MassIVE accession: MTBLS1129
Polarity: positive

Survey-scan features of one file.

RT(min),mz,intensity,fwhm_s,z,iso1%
4.15,607.041,8.3e3,2,-,-
4.15,603.532,8.2e3,2,-,-
4.15,604.535,7.9e3,2,3,101
4.15,905.786,7.8e3,2,-,-
4.15,619.378,7.1e3,2,3,161
4.15,615.389,2.7e4,3,-,-
4.15,616.060,2.7e4,3,-,-
4.15,915.558,2.5e4,2,1,36
4.15,612.884,2.3e4,2,-,-
4.15,734.860,2.1e4,2,-,-
4.15,736.452,2.1e4,3,1,47
4.15,612.717,2.0e4,2,3,84
4.15,737.046,1.7e4,2,-,-
4.15,613.545,1.7e4,2,-,-
4.15,925.069,1.6e4,2,1,66
4.15,915.306,1.4e4,2,2,167
4.15,612.558,1.3e4,2,-,-
4.15,620.390,1.3e4,3,-,-
4.15,745.850,1.3e4,2,-,-
4.15,613.375,1.2e4,2,3,175
4.15,618.207,1.1e4,2,-,-
4.15,740.458,1.1e4,2,-,-
4.15,736.655,9.9e3,2,-,-
4.15,604.372,9.6e3,2,-,-
4.15,679.420,8.0e3,8,-,-
4.15,626.550,8.0e3,2,3,100
4.15,531.614,7.8e3,1,-,-
4.15,231.907,6.2e3,9,-,-
4.16,745.059,2.6e4,3,1,42
4.16,744.269,2.6e4,2,-,-
4.16,735.854,2.2e4,2,1,47
4.16,926.565,2.2e4,2,2,67
4.16,744.661,2.1e4,2,1,43
4.16,620.221,2.1e4,3,-,-
4.16,624.223,1.9e4,3,-,-
4.16,623.395,1.8e4,2,-,-
4.16,745.259,1.8e4,2,-,-
4.16,610.203,1.7e4,3,2,85
4.16,743.665,1.7e4,2,-,-
4.16,620.706,1.4e4,2,3,107
4.16,620.881,1.3e4,2,3,90
4.16,744.464,1.3e4,2,-,-
4.16,537.191,1.2e4,2,-,-
4.16,745.458,1.2e4,2,-,-
4.16,619.208,1.2e4,2,3,69
4.16,544.337,1.1e4,2,-,-
4.16,611.704,1.1e4,3,3,85
4.16,620.563,1.0e4,3,-,-
4.16,543.768,9.9e3,2,-,-
4.16,610.553,9.7e3,2,-,-
4.16,537.758,8.1e3,2,-,-
4.16,628.551,6.8e3,3,-,-
4.16,936.330,2.7e4,3,2,74
4.16,639.225,2.7e4,3,-,-
4.16,630.070,2.7e4,3,3,178
4.16,753.863,2.5e4,2,1,40
4.16,753.072,2.4e4,3,-,-
4.16,947.333,2.2e4,2,2,80
4.16,627.565,2.1e4,2,-,-
4.16,937.571,1.9e4,2,2,68
4.16,753.463,1.9e4,3,-,-
4.16,628.218,1.7e4,2,-,-
4.16,752.469,1.7e4,2,-,-
4.16,754.063,1.7e4,2,-,-
4.16,634.897,1.7e4,2,-,-
4.16,624.885,1.6e4,2,-,-
4.16,617.543,1.6e4,3,-,-
4.16,762.869,1.5e4,2,-,-
4.16,936.078,1.5e4,2,2,182
4.16,639.557,1.4e4,3,2,57
4.16,543.480,1.3e4,2,-,-
4.16,550.483,1.2e4,2,-,-
4.16,754.657,1.2e4,2,-,-
4.16,626.713,1.2e4,3,2,105
4.16,634.217,1.1e4,2,3,75
4.16,753.272,1.1e4,2,-,-
4.16,550.067,1.1e4,2,-,-
4.16,625.211,1.0e4,2,2,91
4.16,544.194,1.0e4,1,-,-
4.16,621.709,9.9e3,3,-,-
4.16,641.223,9.0e3,2,3,73
4.16,938.808,8.4e3,1,-,-
4.16,949.814,7.9e3,1,-,-
4.16,537.051,6.2e3,1,-,-
4.17,761.676,2.8e4,2,-,-
4.17,947.585,2.6e4,2,-,-
4.17,762.469,2.4e4,2,1,39
4.17,644.741,2.4e4,2,3,173
4.17,770.481,2.4e4,3,-,-
4.17,638.074,2.4e4,3,-,-
4.17,761.879,2.3e4,2,-,-
4.17,762.669,2.1e4,2,-,-
4.17,639.391,2.0e4,2,-,-
4.17,549.918,1.9e4,2,-,-
4.17,770.682,1.8e4,2,-,-
4.17,634.722,1.7e4,2,-,-
4.17,948.574,1.7e4,2,-,-
4.17,549.775,1.7e4,3,-,-
4.17,627.392,1.6e4,1,3,89
4.17,543.624,1.5e4,2,-,-
